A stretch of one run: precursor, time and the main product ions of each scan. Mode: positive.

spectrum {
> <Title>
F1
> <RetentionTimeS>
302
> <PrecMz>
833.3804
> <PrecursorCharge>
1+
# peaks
productMz=83.050 | rel_int=0.099
productMz=111.044 | rel_int=0.460
productMz=129.055 | rel_int=0.154
productMz=155.070 | rel_int=1.000
productMz=156.074 | rel_int=0.091
productMz=173.081 | rel_int=0.412
productMz=217.107 | rel_int=0.343
productMz=229.107 | rel_int=0.125
productMz=433.207 | rel_int=0.093
productMz=833.377 | rel_int=0.297
}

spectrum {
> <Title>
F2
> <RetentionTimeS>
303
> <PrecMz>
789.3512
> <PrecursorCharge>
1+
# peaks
productMz=103.076 | rel_int=0.029
productMz=111.044 | rel_int=0.077
productMz=114.093 | rel_int=0.038
productMz=129.056 | rel_int=0.030
productMz=149.073 | rel_int=0.025
productMz=155.070 | rel_int=0.235
productMz=158.119 | rel_int=0.022
productMz=173.081 | rel_int=0.093
productMz=217.107 | rel_int=0.060
productMz=789.350 | rel_int=1.000
}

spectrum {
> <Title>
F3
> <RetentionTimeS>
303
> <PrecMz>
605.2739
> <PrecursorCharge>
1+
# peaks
productMz=111.044 | rel_int=0.184
productMz=123.092 | rel_int=0.909
productMz=149.071 | rel_int=1.000
productMz=155.070 | rel_int=0.773
productMz=163.123 | rel_int=0.165
productMz=167.081 | rel_int=0.235
productMz=173.081 | rel_int=0.316
productMz=207.113 | rel_int=0.277
productMz=217.107 | rel_int=0.286
productMz=233.092 | rel_int=0.179
}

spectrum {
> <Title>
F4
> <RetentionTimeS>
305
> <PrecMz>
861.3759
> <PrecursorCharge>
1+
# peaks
productMz=111.044 | rel_int=0.221
productMz=149.071 | rel_int=0.356
productMz=155.070 | rel_int=1.000
productMz=173.081 | rel_int=0.236
productMz=193.097 | rel_int=0.287
productMz=217.107 | rel_int=0.287
productMz=219.076 | rel_int=0.410
productMz=241.097 | rel_int=0.090
productMz=259.108 | rel_int=0.268
productMz=365.170 | rel_int=0.234
}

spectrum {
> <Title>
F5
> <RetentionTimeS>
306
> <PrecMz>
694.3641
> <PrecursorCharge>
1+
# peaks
productMz=83.050 | rel_int=0.095
productMz=111.044 | rel_int=0.292
productMz=114.092 | rel_int=0.103
productMz=155.070 | rel_int=1.000
productMz=156.074 | rel_int=0.099
productMz=158.118 | rel_int=0.147
productMz=173.081 | rel_int=0.362
productMz=217.107 | rel_int=0.345
productMz=401.180 | rel_int=0.112
productMz=649.306 | rel_int=0.221
}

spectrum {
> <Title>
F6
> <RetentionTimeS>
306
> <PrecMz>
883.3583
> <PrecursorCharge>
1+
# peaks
productMz=111.044 | rel_int=0.022
productMz=149.071 | rel_int=0.016
productMz=155.070 | rel_int=0.134
productMz=173.081 | rel_int=0.056
productMz=217.107 | rel_int=0.041
productMz=433.215 | rel_int=0.028
productMz=561.252 | rel_int=0.012
productMz=709.314 | rel_int=0.018
productMz=735.291 | rel_int=0.018
productMz=883.357 | rel_int=1.000
}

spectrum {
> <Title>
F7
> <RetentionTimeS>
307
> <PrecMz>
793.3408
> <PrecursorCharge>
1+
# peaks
productMz=123.092 | rel_int=0.514
productMz=149.071 | rel_int=1.000
productMz=155.070 | rel_int=0.534
productMz=173.081 | rel_int=0.223
productMz=193.097 | rel_int=0.329
productMz=217.107 | rel_int=0.354
productMz=219.076 | rel_int=0.372
productMz=259.108 | rel_int=0.362
productMz=297.134 | rel_int=0.220
productMz=365.170 | rel_int=0.307
}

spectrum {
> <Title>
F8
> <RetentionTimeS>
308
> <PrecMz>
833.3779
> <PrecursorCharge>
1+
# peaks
productMz=83.051 | rel_int=0.088
productMz=111.046 | rel_int=0.434
productMz=129.057 | rel_int=0.147
productMz=155.073 | rel_int=1.000
productMz=156.076 | rel_int=0.096
productMz=173.084 | rel_int=0.428
productMz=217.111 | rel_int=0.369
productMz=229.107 | rel_int=0.100
productMz=433.206 | rel_int=0.086
productMz=833.376 | rel_int=0.236
}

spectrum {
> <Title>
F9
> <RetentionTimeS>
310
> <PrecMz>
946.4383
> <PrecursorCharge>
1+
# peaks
productMz=111.044 | rel_int=0.177
productMz=155.070 | rel_int=1.000
productMz=156.074 | rel_int=0.083
productMz=173.081 | rel_int=0.294
productMz=217.107 | rel_int=0.378
productMz=219.076 | rel_int=0.446
productMz=261.133 | rel_int=0.084
productMz=281.113 | rel_int=0.068
productMz=433.206 | rel_int=0.171
productMz=649.306 | rel_int=0.068
}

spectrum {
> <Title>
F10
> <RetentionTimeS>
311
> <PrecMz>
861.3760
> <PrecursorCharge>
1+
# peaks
productMz=111.044 | rel_int=0.250
productMz=149.071 | rel_int=0.392
productMz=155.070 | rel_int=1.000
productMz=173.081 | rel_int=0.272
productMz=193.097 | rel_int=0.289
productMz=217.107 | rel_int=0.356
productMz=219.076 | rel_int=0.445
productMz=259.107 | rel_int=0.359
productMz=365.170 | rel_int=0.239
productMz=433.206 | rel_int=0.136
}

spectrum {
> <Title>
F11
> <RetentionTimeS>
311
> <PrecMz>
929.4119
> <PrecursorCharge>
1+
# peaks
productMz=83.050 | rel_int=0.066
productMz=111.044 | rel_int=0.195
productMz=155.070 | rel_int=1.000
productMz=156.073 | rel_int=0.089
productMz=173.081 | rel_int=0.281
productMz=217.107 | rel_int=0.345
productMz=219.076 | rel_int=0.419
productMz=220.080 | rel_int=0.054
productMz=261.133 | rel_int=0.066
productMz=433.206 | rel_int=0.135
}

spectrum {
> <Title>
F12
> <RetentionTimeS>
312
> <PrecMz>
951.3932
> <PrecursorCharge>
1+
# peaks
productMz=111.044 | rel_int=0.020
productMz=114.092 | rel_int=0.027
productMz=155.070 | rel_int=0.069
productMz=156.076 | rel_int=0.015
productMz=158.118 | rel_int=0.037
productMz=173.083 | rel_int=0.017
productMz=217.111 | rel_int=0.016
productMz=219.080 | rel_int=0.014
productMz=907.409 | rel_int=0.016
productMz=951.394 | rel_int=1.000
}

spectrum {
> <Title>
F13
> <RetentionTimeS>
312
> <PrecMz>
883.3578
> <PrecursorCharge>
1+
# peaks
productMz=83.050 | rel_int=0.024
productMz=111.044 | rel_int=0.057
productMz=155.070 | rel_int=0.300
productMz=173.081 | rel_int=0.109
productMz=217.107 | rel_int=0.116
productMz=219.076 | rel_int=0.062
productMz=389.180 | rel_int=0.028
productMz=433.207 | rel_int=0.060
productMz=709.315 | rel_int=0.023
productMz=883.358 | rel_int=1.000
}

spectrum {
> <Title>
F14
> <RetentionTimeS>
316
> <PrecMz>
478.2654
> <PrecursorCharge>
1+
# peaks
productMz=101.060 | rel_int=0.400
productMz=111.044 | rel_int=0.279
productMz=127.075 | rel_int=0.334
productMz=149.071 | rel_int=0.144
productMz=155.070 | rel_int=1.000
productMz=156.074 | rel_int=0.107
productMz=173.081 | rel_int=0.326
productMz=208.102 | rel_int=0.117
productMz=217.107 | rel_int=0.342
productMz=433.207 | rel_int=0.378
}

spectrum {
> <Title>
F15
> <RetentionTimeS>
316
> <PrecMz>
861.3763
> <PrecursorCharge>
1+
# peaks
productMz=111.044 | rel_int=0.240
productMz=149.071 | rel_int=0.420
productMz=155.070 | rel_int=1.000
productMz=173.081 | rel_int=0.321
productMz=193.097 | rel_int=0.323
productMz=217.107 | rel_int=0.445
productMz=219.076 | rel_int=0.464
productMz=259.107 | rel_int=0.419
productMz=365.170 | rel_int=0.266
productMz=433.206 | rel_int=0.185
}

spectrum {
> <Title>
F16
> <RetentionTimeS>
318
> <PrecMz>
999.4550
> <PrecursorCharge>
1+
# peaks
productMz=111.044 | rel_int=0.389
productMz=129.055 | rel_int=0.150
productMz=149.071 | rel_int=0.163
productMz=155.070 | rel_int=1.000
productMz=173.081 | rel_int=0.429
productMz=193.097 | rel_int=0.260
productMz=217.107 | rel_int=0.318
productMz=259.108 | rel_int=0.451
productMz=365.170 | rel_int=0.236
productMz=401.180 | rel_int=0.279
}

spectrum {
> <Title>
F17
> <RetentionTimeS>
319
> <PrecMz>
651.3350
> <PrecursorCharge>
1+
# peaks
productMz=111.044 | rel_int=0.254
productMz=129.055 | rel_int=0.106
productMz=155.070 | rel_int=1.000
productMz=156.074 | rel_int=0.245
productMz=173.081 | rel_int=0.500
productMz=174.084 | rel_int=0.096
productMz=217.107 | rel_int=0.309
productMz=218.110 | rel_int=0.091
productMz=633.311 | rel_int=0.169
productMz=634.315 | rel_int=0.134
}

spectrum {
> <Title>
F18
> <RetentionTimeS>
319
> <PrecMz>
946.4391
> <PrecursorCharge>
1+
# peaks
productMz=111.044 | rel_int=0.183
productMz=155.070 | rel_int=1.000
productMz=156.073 | rel_int=0.084
productMz=173.081 | rel_int=0.302
productMz=217.107 | rel_int=0.396
productMz=219.076 | rel_int=0.479
productMz=261.133 | rel_int=0.095
productMz=281.113 | rel_int=0.088
productMz=433.206 | rel_int=0.197
productMz=649.306 | rel_int=0.077
}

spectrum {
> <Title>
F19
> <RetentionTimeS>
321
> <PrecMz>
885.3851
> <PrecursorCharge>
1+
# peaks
productMz=111.044 | rel_int=0.190
productMz=149.071 | rel_int=0.079
productMz=155.070 | rel_int=1.000
productMz=156.074 | rel_int=0.089
productMz=173.081 | rel_int=0.334
productMz=217.107 | rel_int=0.353
productMz=219.076 | rel_int=0.462
productMz=261.133 | rel_int=0.091
productMz=389.180 | rel_int=0.100
productMz=433.207 | rel_int=0.102
}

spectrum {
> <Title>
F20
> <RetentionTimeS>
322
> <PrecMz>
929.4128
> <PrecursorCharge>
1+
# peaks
productMz=111.044 | rel_int=0.193
productMz=155.070 | rel_int=1.000
productMz=156.074 | rel_int=0.079
productMz=173.081 | rel_int=0.277
productMz=217.107 | rel_int=0.363
productMz=219.076 | rel_int=0.466
productMz=261.133 | rel_int=0.076
productMz=281.113 | rel_int=0.061
productMz=325.139 | rel_int=0.062
productMz=433.207 | rel_int=0.154
}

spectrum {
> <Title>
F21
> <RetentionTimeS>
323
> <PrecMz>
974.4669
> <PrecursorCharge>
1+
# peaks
productMz=111.044 | rel_int=0.161
productMz=155.070 | rel_int=1.000
productMz=156.074 | rel_int=0.085
productMz=173.081 | rel_int=0.297
productMz=217.107 | rel_int=0.442
productMz=219.076 | rel_int=0.518
productMz=261.133 | rel_int=0.112
productMz=281.113 | rel_int=0.100
productMz=433.207 | rel_int=0.244
productMz=649.306 | rel_int=0.126
}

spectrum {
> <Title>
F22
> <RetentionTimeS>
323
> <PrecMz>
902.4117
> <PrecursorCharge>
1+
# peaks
productMz=111.044 | rel_int=0.190
productMz=155.070 | rel_int=1.000
productMz=156.074 | rel_int=0.074
productMz=173.081 | rel_int=0.328
productMz=217.107 | rel_int=0.362
productMz=219.076 | rel_int=0.360
productMz=259.108 | rel_int=0.082
productMz=261.133 | rel_int=0.099
productMz=389.180 | rel_int=0.101
productMz=433.207 | rel_int=0.159
}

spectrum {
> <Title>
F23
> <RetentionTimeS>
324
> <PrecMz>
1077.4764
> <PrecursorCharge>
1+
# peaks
productMz=111.044 | rel_int=0.228
productMz=149.071 | rel_int=0.306
productMz=155.070 | rel_int=1.000
productMz=173.081 | rel_int=0.270
productMz=193.097 | rel_int=0.269
productMz=213.102 | rel_int=0.101
productMz=217.107 | rel_int=0.314
productMz=219.076 | rel_int=0.348
productMz=259.107 | rel_int=0.317
productMz=365.170 | rel_int=0.161
}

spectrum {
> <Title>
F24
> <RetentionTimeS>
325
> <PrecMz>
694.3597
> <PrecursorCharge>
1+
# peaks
productMz=103.076 | rel_int=0.258
productMz=111.044 | rel_int=0.214
productMz=114.092 | rel_int=0.195
productMz=149.071 | rel_int=0.096
productMz=155.070 | rel_int=1.000
productMz=156.074 | rel_int=0.104
productMz=158.118 | rel_int=0.192
productMz=173.081 | rel_int=0.309
productMz=217.107 | rel_int=0.314
productMz=649.306 | rel_int=0.208
}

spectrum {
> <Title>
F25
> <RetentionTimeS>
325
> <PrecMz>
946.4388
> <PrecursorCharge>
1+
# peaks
productMz=111.044 | rel_int=0.186
productMz=155.070 | rel_int=1.000
productMz=156.074 | rel_int=0.083
productMz=173.081 | rel_int=0.295
productMz=217.107 | rel_int=0.406
productMz=219.076 | rel_int=0.488
productMz=261.133 | rel_int=0.091
productMz=281.113 | rel_int=0.091
productMz=433.207 | rel_int=0.202
productMz=649.306 | rel_int=0.091
}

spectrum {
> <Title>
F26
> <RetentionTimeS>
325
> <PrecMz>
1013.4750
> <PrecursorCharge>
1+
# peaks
productMz=111.044 | rel_int=0.200
productMz=149.071 | rel_int=0.091
productMz=155.070 | rel_int=1.000
productMz=173.081 | rel_int=0.221
productMz=193.097 | rel_int=0.149
productMz=217.107 | rel_int=0.191
productMz=231.113 | rel_int=0.137
productMz=259.108 | rel_int=0.436
productMz=303.134 | rel_int=0.143
productMz=361.117 | rel_int=0.085
}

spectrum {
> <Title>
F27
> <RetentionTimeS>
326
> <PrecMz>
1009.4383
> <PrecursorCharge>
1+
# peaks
productMz=111.044 | rel_int=0.245
productMz=123.092 | rel_int=0.484
productMz=149.071 | rel_int=1.000
productMz=155.070 | rel_int=0.948
productMz=173.081 | rel_int=0.257
productMz=193.097 | rel_int=0.361
productMz=217.107 | rel_int=0.328
productMz=219.076 | rel_int=0.372
productMz=259.108 | rel_int=0.522
productMz=365.170 | rel_int=0.283
}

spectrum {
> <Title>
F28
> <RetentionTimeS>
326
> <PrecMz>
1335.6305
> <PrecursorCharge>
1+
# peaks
productMz=111.044 | rel_int=0.198
productMz=149.071 | rel_int=0.089
productMz=155.070 | rel_int=1.000
productMz=173.081 | rel_int=0.256
productMz=193.097 | rel_int=0.164
productMz=217.107 | rel_int=0.234
productMz=231.113 | rel_int=0.077
productMz=259.108 | rel_int=0.290
productMz=365.170 | rel_int=0.106
productMz=433.207 | rel_int=0.100
}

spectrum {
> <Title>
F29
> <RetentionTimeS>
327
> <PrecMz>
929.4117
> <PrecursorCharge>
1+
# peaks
productMz=83.050 | rel_int=0.064
productMz=111.044 | rel_int=0.187
productMz=155.070 | rel_int=1.000
productMz=156.074 | rel_int=0.091
productMz=173.081 | rel_int=0.285
productMz=217.107 | rel_int=0.347
productMz=219.076 | rel_int=0.430
productMz=261.133 | rel_int=0.075
productMz=281.113 | rel_int=0.063
productMz=433.206 | rel_int=0.159
}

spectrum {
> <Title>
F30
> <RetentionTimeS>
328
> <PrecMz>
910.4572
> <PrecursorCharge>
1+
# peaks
productMz=83.050 | rel_int=0.066
productMz=111.044 | rel_int=0.168
productMz=127.075 | rel_int=0.046
productMz=155.070 | rel_int=1.000
productMz=156.074 | rel_int=0.093
productMz=173.081 | rel_int=0.221
productMz=217.107 | rel_int=0.214
productMz=389.180 | rel_int=0.050
productMz=433.206 | rel_int=0.062
productMz=865.405 | rel_int=0.112
}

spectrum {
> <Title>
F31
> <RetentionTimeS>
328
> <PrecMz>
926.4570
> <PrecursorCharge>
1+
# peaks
productMz=83.050 | rel_int=0.060
productMz=111.044 | rel_int=0.146
productMz=155.070 | rel_int=1.000
productMz=156.074 | rel_int=0.090
productMz=173.081 | rel_int=0.233
productMz=217.107 | rel_int=0.220
productMz=389.180 | rel_int=0.046
productMz=433.207 | rel_int=0.055
productMz=865.405 | rel_int=0.055
productMz=909.432 | rel_int=0.044
}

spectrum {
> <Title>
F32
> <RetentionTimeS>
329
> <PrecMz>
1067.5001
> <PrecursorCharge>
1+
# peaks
productMz=83.050 | rel_int=0.115
productMz=111.044 | rel_int=0.367
productMz=129.055 | rel_int=0.136
productMz=155.070 | rel_int=1.000
productMz=156.074 | rel_int=0.087
productMz=173.081 | rel_int=0.436
productMz=200.237 | rel_int=0.122
productMz=217.107 | rel_int=0.315
productMz=401.180 | rel_int=0.210
productMz=433.207 | rel_int=0.121
}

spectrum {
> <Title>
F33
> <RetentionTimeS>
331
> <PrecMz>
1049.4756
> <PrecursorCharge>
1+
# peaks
productMz=83.050 | rel_int=0.095
productMz=111.044 | rel_int=0.376
productMz=129.055 | rel_int=0.141
productMz=155.070 | rel_int=1.000
productMz=156.074 | rel_int=0.077
productMz=173.081 | rel_int=0.334
productMz=217.107 | rel_int=0.281
productMz=229.107 | rel_int=0.086
productMz=389.180 | rel_int=0.059
productMz=433.206 | rel_int=0.073
}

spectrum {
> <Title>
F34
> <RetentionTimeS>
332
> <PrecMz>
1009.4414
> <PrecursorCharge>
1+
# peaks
productMz=111.044 | rel_int=0.237
productMz=123.092 | rel_int=0.423
productMz=149.071 | rel_int=0.887
productMz=155.070 | rel_int=1.000
productMz=173.081 | rel_int=0.263
productMz=193.100 | rel_int=0.294
productMz=217.107 | rel_int=0.367
productMz=219.076 | rel_int=0.313
productMz=259.108 | rel_int=0.482
productMz=365.171 | rel_int=0.263
}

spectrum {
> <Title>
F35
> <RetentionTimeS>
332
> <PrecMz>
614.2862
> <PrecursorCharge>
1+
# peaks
productMz=83.050 | rel_int=0.083
productMz=111.044 | rel_int=0.311
productMz=129.055 | rel_int=0.088
productMz=155.070 | rel_int=1.000
productMz=156.074 | rel_int=0.093
productMz=173.081 | rel_int=0.546
productMz=208.102 | rel_int=0.143
productMz=217.107 | rel_int=0.420
productMz=389.180 | rel_int=0.078
productMz=433.207 | rel_int=0.098
}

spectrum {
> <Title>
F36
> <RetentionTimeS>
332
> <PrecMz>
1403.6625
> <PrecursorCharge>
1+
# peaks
productMz=83.050 | rel_int=0.066
productMz=111.044 | rel_int=0.152
productMz=155.070 | rel_int=1.000
productMz=156.074 | rel_int=0.064
productMz=173.081 | rel_int=0.222
productMz=217.107 | rel_int=0.278
productMz=261.133 | rel_int=0.088
productMz=389.180 | rel_int=0.051
productMz=433.207 | rel_int=0.137
productMz=649.307 | rel_int=0.059
}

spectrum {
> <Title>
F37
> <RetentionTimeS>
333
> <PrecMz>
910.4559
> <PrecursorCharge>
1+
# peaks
productMz=83.050 | rel_int=0.068
productMz=111.044 | rel_int=0.162
productMz=127.075 | rel_int=0.045
productMz=129.055 | rel_int=0.043
productMz=155.070 | rel_int=1.000
productMz=156.074 | rel_int=0.106
productMz=173.081 | rel_int=0.229
productMz=217.107 | rel_int=0.213
productMz=433.206 | rel_int=0.056
productMz=865.405 | rel_int=0.080
}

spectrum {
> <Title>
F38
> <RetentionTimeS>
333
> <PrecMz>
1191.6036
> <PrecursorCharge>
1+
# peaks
productMz=111.044 | rel_int=0.147
productMz=123.081 | rel_int=0.252
productMz=149.071 | rel_int=0.119
productMz=155.070 | rel_int=1.000
productMz=173.081 | rel_int=0.223
productMz=217.107 | rel_int=0.232
productMz=271.144 | rel_int=0.133
productMz=433.206 | rel_int=0.067
productMz=865.405 | rel_int=0.151
productMz=866.408 | rel_int=0.070
}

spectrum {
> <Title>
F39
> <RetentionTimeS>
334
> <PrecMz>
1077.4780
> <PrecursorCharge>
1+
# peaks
productMz=111.044 | rel_int=0.217
productMz=149.071 | rel_int=0.281
productMz=155.070 | rel_int=1.000
productMz=173.081 | rel_int=0.258
productMz=193.097 | rel_int=0.245
productMz=217.107 | rel_int=0.281
productMz=219.076 | rel_int=0.348
productMz=259.108 | rel_int=0.307
productMz=365.170 | rel_int=0.181
productMz=433.207 | rel_int=0.084
}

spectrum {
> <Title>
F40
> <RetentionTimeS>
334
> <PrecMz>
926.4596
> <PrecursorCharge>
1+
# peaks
productMz=83.050 | rel_int=0.064
productMz=111.044 | rel_int=0.179
productMz=129.055 | rel_int=0.057
productMz=155.070 | rel_int=1.000
productMz=156.074 | rel_int=0.070
productMz=173.081 | rel_int=0.294
productMz=217.107 | rel_int=0.275
productMz=261.133 | rel_int=0.065
productMz=389.180 | rel_int=0.071
productMz=433.207 | rel_int=0.097
}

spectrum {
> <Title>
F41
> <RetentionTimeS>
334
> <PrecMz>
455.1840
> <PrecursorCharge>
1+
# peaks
productMz=83.050 | rel_int=0.032
productMz=111.044 | rel_int=0.103
productMz=129.055 | rel_int=0.029
productMz=155.070 | rel_int=0.308
productMz=156.074 | rel_int=0.032
productMz=173.081 | rel_int=0.111
productMz=208.102 | rel_int=0.084
productMz=217.107 | rel_int=0.082
productMz=316.152 | rel_int=0.029
productMz=455.189 | rel_int=1.000
}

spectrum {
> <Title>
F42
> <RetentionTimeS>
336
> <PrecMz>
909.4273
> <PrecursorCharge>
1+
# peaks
productMz=83.050 | rel_int=0.071
productMz=111.044 | rel_int=0.185
productMz=127.075 | rel_int=0.053
productMz=129.055 | rel_int=0.055
productMz=155.070 | rel_int=1.000
productMz=156.074 | rel_int=0.078
productMz=173.081 | rel_int=0.247
productMz=217.107 | rel_int=0.202
productMz=261.133 | rel_int=0.062
productMz=433.206 | rel_int=0.068
}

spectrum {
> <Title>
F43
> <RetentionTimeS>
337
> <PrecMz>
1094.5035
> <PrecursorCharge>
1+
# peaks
productMz=111.044 | rel_int=0.236
productMz=149.071 | rel_int=0.303
productMz=155.070 | rel_int=1.000
productMz=173.081 | rel_int=0.259
productMz=193.097 | rel_int=0.257
productMz=217.107 | rel_int=0.307
productMz=219.076 | rel_int=0.336
productMz=259.107 | rel_int=0.336
productMz=365.170 | rel_int=0.177
productMz=433.207 | rel_int=0.086
}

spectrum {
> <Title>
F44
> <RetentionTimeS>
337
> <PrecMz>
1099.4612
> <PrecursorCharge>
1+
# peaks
productMz=83.050 | rel_int=0.021
productMz=111.044 | rel_int=0.066
productMz=149.071 | rel_int=0.016
productMz=155.070 | rel_int=0.352
productMz=173.081 | rel_int=0.102
productMz=217.107 | rel_int=0.086
productMz=219.076 | rel_int=0.099
productMz=389.186 | rel_int=0.024
productMz=433.216 | rel_int=0.027
productMz=1099.458 | rel_int=1.000
}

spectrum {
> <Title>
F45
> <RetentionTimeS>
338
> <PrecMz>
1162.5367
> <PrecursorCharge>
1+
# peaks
productMz=83.050 | rel_int=0.070
productMz=111.044 | rel_int=0.182
productMz=129.055 | rel_int=0.048
productMz=155.070 | rel_int=1.000
productMz=156.074 | rel_int=0.075
productMz=173.081 | rel_int=0.257
productMz=217.107 | rel_int=0.304
productMz=219.076 | rel_int=0.368
productMz=261.133 | rel_int=0.067
productMz=433.207 | rel_int=0.116
}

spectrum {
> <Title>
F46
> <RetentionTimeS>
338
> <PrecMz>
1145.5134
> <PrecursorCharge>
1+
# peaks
productMz=83.050 | rel_int=0.078
productMz=111.044 | rel_int=0.185
productMz=155.070 | rel_int=1.000
productMz=156.074 | rel_int=0.074
productMz=173.081 | rel_int=0.258
productMz=217.107 | rel_int=0.288
productMz=219.076 | rel_int=0.341
productMz=261.133 | rel_int=0.055
productMz=389.180 | rel_int=0.049
productMz=433.207 | rel_int=0.108
}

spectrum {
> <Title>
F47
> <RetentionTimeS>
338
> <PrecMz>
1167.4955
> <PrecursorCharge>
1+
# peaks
productMz=111.045 | rel_int=0.098
productMz=114.092 | rel_int=0.124
productMz=149.072 | rel_int=0.023
productMz=155.070 | rel_int=0.329
productMz=156.075 | rel_int=0.086
productMz=158.117 | rel_int=0.170
productMz=173.082 | rel_int=0.079
productMz=217.109 | rel_int=0.074
productMz=219.078 | rel_int=0.062
productMz=1167.494 | rel_int=1.000
}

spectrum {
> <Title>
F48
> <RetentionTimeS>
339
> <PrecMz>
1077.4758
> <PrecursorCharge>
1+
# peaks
productMz=111.044 | rel_int=0.234
productMz=149.071 | rel_int=0.308
productMz=155.070 | rel_int=1.000
productMz=173.081 | rel_int=0.284
productMz=193.097 | rel_int=0.253
productMz=217.107 | rel_int=0.319
productMz=219.076 | rel_int=0.332
productMz=259.107 | rel_int=0.354
productMz=365.170 | rel_int=0.182
productMz=433.206 | rel_int=0.117
}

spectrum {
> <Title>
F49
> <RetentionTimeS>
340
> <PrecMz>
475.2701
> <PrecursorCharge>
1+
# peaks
productMz=108.068 | rel_int=0.053
productMz=123.082 | rel_int=0.481
productMz=123.093 | rel_int=1.000
productMz=124.097 | rel_int=0.082
productMz=149.071 | rel_int=0.143
productMz=155.070 | rel_int=0.147
productMz=193.061 | rel_int=0.056
productMz=271.144 | rel_int=0.064
productMz=297.129 | rel_int=0.179
productMz=397.212 | rel_int=0.042
}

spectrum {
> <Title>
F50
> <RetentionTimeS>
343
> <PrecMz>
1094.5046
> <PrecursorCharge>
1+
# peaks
productMz=111.046 | rel_int=0.239
productMz=114.092 | rel_int=0.402
productMz=149.071 | rel_int=0.277
productMz=155.070 | rel_int=1.000
productMz=173.081 | rel_int=0.314
productMz=193.097 | rel_int=0.215
productMz=217.107 | rel_int=0.358
productMz=219.077 | rel_int=0.276
productMz=259.108 | rel_int=0.351
productMz=365.170 | rel_int=0.157
}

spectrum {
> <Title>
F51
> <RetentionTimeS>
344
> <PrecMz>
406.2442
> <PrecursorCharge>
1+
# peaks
productMz=85.065 | rel_int=0.054
productMz=111.044 | rel_int=0.066
productMz=129.091 | rel_int=0.612
productMz=130.094 | rel_int=0.060
productMz=155.070 | rel_int=1.000
productMz=156.074 | rel_int=0.099
productMz=217.107 | rel_int=0.117
productMz=345.191 | rel_int=0.541
productMz=346.194 | rel_int=0.129
productMz=389.180 | rel_int=0.053
}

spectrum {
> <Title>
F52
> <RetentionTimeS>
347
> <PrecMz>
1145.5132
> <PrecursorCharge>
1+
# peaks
productMz=83.050 | rel_int=0.071
productMz=111.044 | rel_int=0.193
productMz=155.070 | rel_int=1.000
productMz=156.073 | rel_int=0.079
productMz=173.081 | rel_int=0.258
productMz=217.107 | rel_int=0.291
productMz=219.076 | rel_int=0.370
productMz=261.133 | rel_int=0.064
productMz=325.139 | rel_int=0.053
productMz=433.206 | rel_int=0.105
}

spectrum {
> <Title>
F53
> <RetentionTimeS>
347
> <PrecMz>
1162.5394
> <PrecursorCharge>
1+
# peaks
productMz=83.050 | rel_int=0.066
productMz=111.044 | rel_int=0.184
productMz=155.070 | rel_int=1.000
productMz=156.074 | rel_int=0.080
productMz=173.081 | rel_int=0.268
productMz=217.107 | rel_int=0.329
productMz=219.076 | rel_int=0.397
productMz=261.133 | rel_int=0.073
productMz=433.206 | rel_int=0.135
productMz=649.306 | rel_int=0.061
}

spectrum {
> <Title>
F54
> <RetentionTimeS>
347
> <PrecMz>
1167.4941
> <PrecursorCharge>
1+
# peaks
productMz=83.051 | rel_int=0.007
productMz=111.046 | rel_int=0.021
productMz=155.070 | rel_int=0.089
productMz=156.076 | rel_int=0.020
productMz=173.081 | rel_int=0.031
productMz=217.111 | rel_int=0.022
productMz=219.080 | rel_int=0.018
productMz=1123.522 | rel_int=0.016
productMz=1124.522 | rel_int=0.007
productMz=1167.493 | rel_int=1.000
}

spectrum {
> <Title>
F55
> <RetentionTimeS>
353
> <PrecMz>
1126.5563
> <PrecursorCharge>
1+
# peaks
productMz=83.050 | rel_int=0.074
productMz=111.044 | rel_int=0.156
productMz=127.075 | rel_int=0.049
productMz=129.055 | rel_int=0.044
productMz=155.070 | rel_int=1.000
productMz=156.074 | rel_int=0.093
productMz=173.081 | rel_int=0.222
productMz=217.107 | rel_int=0.195
productMz=389.180 | rel_int=0.040
productMz=433.207 | rel_int=0.044
}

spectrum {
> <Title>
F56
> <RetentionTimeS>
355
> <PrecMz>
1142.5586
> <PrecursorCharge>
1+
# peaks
productMz=83.050 | rel_int=0.069
productMz=111.044 | rel_int=0.160
productMz=127.075 | rel_int=0.042
productMz=129.055 | rel_int=0.050
productMz=155.070 | rel_int=1.000
productMz=156.074 | rel_int=0.084
productMz=173.081 | rel_int=0.233
productMz=217.107 | rel_int=0.213
productMz=261.133 | rel_int=0.045
productMz=433.207 | rel_int=0.055
}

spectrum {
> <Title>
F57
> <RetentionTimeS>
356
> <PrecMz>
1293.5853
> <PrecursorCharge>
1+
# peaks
productMz=111.044 | rel_int=0.222
productMz=149.071 | rel_int=0.266
productMz=155.070 | rel_int=1.000
productMz=173.081 | rel_int=0.241
productMz=193.097 | rel_int=0.226
productMz=217.107 | rel_int=0.279
productMz=219.076 | rel_int=0.300
productMz=231.112 | rel_int=0.078
productMz=259.107 | rel_int=0.295
productMz=365.170 | rel_int=0.137
}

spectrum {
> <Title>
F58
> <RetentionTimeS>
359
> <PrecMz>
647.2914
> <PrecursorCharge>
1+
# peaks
productMz=83.050 | rel_int=0.085
productMz=103.076 | rel_int=0.114
productMz=111.044 | rel_int=0.183
productMz=127.075 | rel_int=0.053
productMz=129.055 | rel_int=0.053
productMz=149.071 | rel_int=0.064
productMz=155.070 | rel_int=1.000
productMz=156.074 | rel_int=0.131
productMz=173.081 | rel_int=0.258
productMz=217.107 | rel_int=0.282
}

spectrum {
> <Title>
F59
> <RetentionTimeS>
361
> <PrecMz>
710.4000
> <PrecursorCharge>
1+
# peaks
productMz=89.060 | rel_int=0.073
productMz=103.076 | rel_int=1.000
productMz=111.044 | rel_int=0.111
productMz=147.047 | rel_int=0.123
productMz=147.101 | rel_int=0.259
productMz=155.070 | rel_int=0.386
productMz=173.081 | rel_int=0.120
productMz=195.050 | rel_int=0.088
productMz=217.107 | rel_int=0.135
productMz=237.079 | rel_int=0.096
}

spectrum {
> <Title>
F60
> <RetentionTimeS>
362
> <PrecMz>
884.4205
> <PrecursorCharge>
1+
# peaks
productMz=83.050 | rel_int=0.088
productMz=89.060 | rel_int=0.069
productMz=103.076 | rel_int=0.141
productMz=111.044 | rel_int=0.232
productMz=149.071 | rel_int=0.096
productMz=155.070 | rel_int=1.000
productMz=156.074 | rel_int=0.126
productMz=173.081 | rel_int=0.279
productMz=217.107 | rel_int=0.230
productMz=433.206 | rel_int=0.112
}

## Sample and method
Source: Homo sapiens
Mass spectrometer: Q Exactive
Study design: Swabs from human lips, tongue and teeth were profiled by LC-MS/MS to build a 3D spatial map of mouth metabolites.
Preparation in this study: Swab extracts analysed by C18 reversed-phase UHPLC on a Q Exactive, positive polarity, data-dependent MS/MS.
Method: C18 RP-UHPLC, Q Exactive, positive mode
Material: mouth swab
Data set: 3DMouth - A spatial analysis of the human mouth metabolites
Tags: Human, Swab, Mouth, Teeth
